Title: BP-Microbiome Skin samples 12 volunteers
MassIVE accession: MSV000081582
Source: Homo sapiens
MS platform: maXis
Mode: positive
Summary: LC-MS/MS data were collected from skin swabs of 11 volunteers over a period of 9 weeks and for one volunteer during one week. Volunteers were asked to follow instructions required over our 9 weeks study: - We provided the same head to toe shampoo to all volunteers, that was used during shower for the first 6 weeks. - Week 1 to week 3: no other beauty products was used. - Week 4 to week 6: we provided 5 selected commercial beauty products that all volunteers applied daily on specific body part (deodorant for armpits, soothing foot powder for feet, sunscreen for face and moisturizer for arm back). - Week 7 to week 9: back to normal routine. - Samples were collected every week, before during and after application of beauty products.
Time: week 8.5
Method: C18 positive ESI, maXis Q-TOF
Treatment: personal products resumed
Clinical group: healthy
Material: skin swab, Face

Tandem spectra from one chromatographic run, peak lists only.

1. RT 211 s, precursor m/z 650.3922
mz;abundance
89.0571;491
159.0799;483
166.0882;474
183.0610;999
187.1103;449
201.1088;449
230.1316;440
271.0911;618
273.1045;466
328.0612;474
335.1833;559
337.1086;466
337.1356;601
345.0032;474
401.1347;533
411.1423;466
644.3421;533
644.9427;576

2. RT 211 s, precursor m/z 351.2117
mz;abundance
99.0444;171
107.0463;153
125.0939;147
127.0694;168
147.1034;153
173.1482;177
179.0653;174
182.0544;204
191.1043;156
219.1322;165
235.0907;441
247.1671;174
294.1359;180
305.1090;186
321.1095;186
323.2004;195
349.1595;153
351.2139;999

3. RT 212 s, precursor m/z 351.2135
mz;abundance
109.0985;269
123.0502;260
133.0842;256
141.0926;312
166.0832;226
188.1152;248
197.1312;260
202.1619;243
209.1232;222
215.1251;260
235.0904;858
240.0620;243
261.1102;213
277.1043;218
290.9196;273
311.1812;239
335.2332;222
351.2115;999

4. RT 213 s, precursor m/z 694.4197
mz;abundance
89.0594;873
95.0476;488
119.0847;448
133.0865;488
177.1156;999
221.1541;472
239.1481;535
266.1649;480
307.0952;456
351.1602;464
365.1930;472
373.1760;464
606.9588;590
635.1512;543
656.6480;559
685.9183;614
686.4129;574
688.8877;771

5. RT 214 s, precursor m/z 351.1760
mz;abundance
85.1008;689
139.1161;647
151.1137;563
160.0393;619
191.0687;999
217.1271;914
224.1220;436
231.1311;577
235.0931;478
240.1637;478
267.0056;802
283.1231;675
300.1776;647
314.1726;647
331.1292;900
332.0813;689
333.2089;520
349.2046;619

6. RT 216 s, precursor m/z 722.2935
mz;abundance
123.0458;156
134.0860;149
138.0676;165
163.0663;163
177.0944;149
181.0504;999
182.0530;151
199.0618;177
200.0643;184
255.1091;201
325.0868;279
326.0517;149
331.1559;243
333.1653;163
343.0989;376
435.2398;165
673.2578;191
710.4095;276

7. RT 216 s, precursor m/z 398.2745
mz;abundance
85.0715;111
101.0567;150
103.0775;265
129.0898;117
147.0993;247
175.1210;109
181.0420;132
199.1487;129
251.0800;119
266.1616;111
310.0844;117
343.1633;123
347.2558;121
372.1934;125
381.2471;245
383.2469;129
396.2368;119
398.2730;999

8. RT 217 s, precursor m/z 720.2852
mz;abundance
103.0529;539
133.0845;592
167.0659;530
175.0789;521
177.0547;707
181.0477;999
221.1232;734
225.0544;539
233.0755;513
283.1698;884
325.0927;619
327.2122;521
331.1487;557
343.1079;893
385.1649;610
477.2668;575
655.3851;539
716.7927;530

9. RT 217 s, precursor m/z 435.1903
mz;abundance
107.0488;535
134.0699;263
140.0673;263
155.0675;218
167.0736;259
249.1088;271
267.0575;222
281.1296;288
297.1132;255
302.2684;259
327.0756;243
377.2654;214
383.0990;222
417.1806;390
418.1810;551
419.1856;333
423.1238;238
435.1893;999

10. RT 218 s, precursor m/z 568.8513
mz;abundance
111.0716;639
133.0866;587
181.0795;731
181.1249;576
188.1042;608
211.1086;690
221.1439;628
232.1295;576
270.0873;566
282.1370;608
295.1358;639
317.6989;628
367.2128;999
437.2576;576
439.2594;649
524.1529;597
563.2838;587
567.2774;721

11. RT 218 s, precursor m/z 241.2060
mz;abundance
96.0951;168
109.0985;56
111.0947;228
117.0756;198
119.0846;344
123.1148;435
138.1283;267
141.1445;164
196.0691;224
197.1228;241
223.0934;245
241.2053;999

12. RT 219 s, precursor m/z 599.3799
mz;abundance
133.0877;598
155.1017;391
167.0684;296
177.1117;527
210.0873;291
231.0888;381
287.0905;326
291.1807;341
307.0981;286
318.6990;326
349.2182;336
361.1657;311
440.2600;326
525.6924;311
590.8664;517
591.3621;999
597.3441;417
599.3778;391

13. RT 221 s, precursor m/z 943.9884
mz;abundance
167.0736;434
179.0681;308
227.0840;358
247.1454;383
294.9720;327
328.1226;371
403.1308;383
473.2840;320
661.1486;320
669.2444;383
693.1993;383
699.2525;339
789.1992;352
808.2110;320
927.1666;352
941.3182;339
942.0502;333
943.9915;999

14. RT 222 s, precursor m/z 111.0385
mz;abundance
89.5120;531
90.2508;577
90.5778;605
92.9410;330
97.0249;641
98.5109;999
102.2834;128
108.5344;679

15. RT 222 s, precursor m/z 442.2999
mz;abundance
82.9252;582
108.0895;547
120.0562;426
141.1279;417
147.0962;408
153.0503;521
161.0921;521
175.1499;530
206.1239;426
208.0693;452
217.1386;513
221.1260;556
251.1648;435
328.1872;487
349.1832;539
425.2850;521
433.1890;487
442.3024;999

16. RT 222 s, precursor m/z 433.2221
mz;abundance
107.0481;390
131.0475;491
133.0619;185
147.0817;127
159.0778;207
173.0970;193
177.1143;142
187.1092;141
203.0709;148
267.1028;94
283.1700;127
307.1669;999
308.1773;133
308.2018;98
333.1723;118
361.1768;268
362.1749;293
379.1850;115

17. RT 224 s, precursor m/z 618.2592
mz;abundance
165.1263;473
175.0367;511
178.0691;541
181.0874;436
211.0911;518
220.1221;398
233.0631;406
246.1056;541
279.1861;428
313.0704;451
327.1364;421
351.2210;496
437.2657;421
570.1805;406
599.1765;436
615.2370;774
616.2456;999
618.2639;488

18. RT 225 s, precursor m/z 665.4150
mz;abundance
107.0894;593
120.9837;365
133.0870;599
249.1486;420
286.8815;475
295.6994;420
298.1658;420
351.2157;544
353.1594;441
465.4494;469
475.1407;496
477.2403;365
595.3334;386
656.9045;648
657.8959;407
658.2324;365
662.3753;469
665.4208;999

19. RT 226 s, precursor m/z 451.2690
mz;abundance
89.0614;166
99.0463;191
102.0684;169
121.1018;191
133.0851;163
147.0913;158
155.1008;161
164.1010;155
177.1154;152
221.1389;212
239.1540;193
245.1397;182
280.1702;191
303.1190;150
397.2444;180
403.1519;161
449.2172;291
451.2673;999

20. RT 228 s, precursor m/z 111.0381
mz;abundance
74.9772;999
75.0546;828
86.9130;552
96.0076;789
97.0288;710
99.0068;789
102.0343;973

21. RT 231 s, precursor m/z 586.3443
mz;abundance
89.0612;423
117.0885;445
155.0687;401
167.0966;430
173.0813;809
183.0455;416
211.0623;481
217.1005;401
325.1870;387
361.1353;452
378.1074;394
393.1994;416
468.8268;394
528.3528;401
567.3011;416
583.3731;722
584.3424;423
586.3453;999

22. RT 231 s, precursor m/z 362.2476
mz;abundance
85.0659;619
105.0319;999
110.0724;689
129.0558;649
133.1025;699
163.0763;839
164.0847;649
167.0639;869
183.1020;619
206.1240;619
230.1468;689
252.1756;829
253.0145;699
254.1817;629
262.1905;679
265.2121;629
346.1747;619
360.2329;769

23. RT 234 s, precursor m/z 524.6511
mz;abundance
89.0615;222
102.0685;201
123.0435;201
131.0691;204
133.0838;698
164.1061;225
173.0807;204
177.1133;999
178.1196;235
199.1347;207
230.1498;396
235.8210;213
265.1604;219
292.8180;195
325.2516;207
333.1942;207
507.9993;247
516.8193;198

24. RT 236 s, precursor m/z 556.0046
mz;abundance
89.0605;344
89.9924;261
133.0848;999
146.0927;251
155.0986;372
166.0910;248
177.1126;232
191.0468;290
199.1273;477
215.1269;375
219.0884;200
221.1347;210
295.1020;200
356.1212;210
401.2150;223
409.1219;226
494.2667;220
534.0671;200

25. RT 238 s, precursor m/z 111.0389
mz;abundance
79.0205;999
86.9799;333
96.0075;879
99.0115;733

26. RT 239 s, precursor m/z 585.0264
mz;abundance
133.0861;999
177.1173;465
199.1207;322
209.0513;258
221.1371;285
276.1521;299
297.1166;304
359.1286;318
394.9716;267
397.1396;262
400.2914;262
421.2408;299
545.6696;262
547.2914;281
554.6127;285
570.5306;313
579.2676;281
582.3707;262

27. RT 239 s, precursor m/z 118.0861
mz;abundance
77.4205;215
118.0877;999

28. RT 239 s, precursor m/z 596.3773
mz;abundance
89.0601;439
124.0778;439
133.0870;999
155.0940;496
168.1062;489
175.0722;446
175.0974;474
184.0665;510
188.1071;460
190.1191;453
191.1099;474
270.8361;496
278.1809;467
309.1905;489
317.6920;446
548.6642;467
585.0314;460
591.0391;510

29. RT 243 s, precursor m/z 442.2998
mz;abundance
95.0864;205
103.0766;214
145.1019;168
147.1034;323
169.1123;223
183.0994;183
191.1256;171
195.0961;174
216.1234;189
246.1245;202
269.0755;202
291.1230;183
299.2346;245
322.3684;183
389.2243;164
407.2538;183
409.2341;177
442.3013;999

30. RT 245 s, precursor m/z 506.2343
mz;abundance
82.9813;497
89.0585;882
107.0730;391
133.1025;380
155.0984;386
177.1110;865
221.1391;689
243.1499;386
244.1511;479
265.1650;380
273.8936;450
283.1645;397
309.1457;999
312.1777;555
384.2671;386
471.1953;654
481.2531;374
503.2073;391
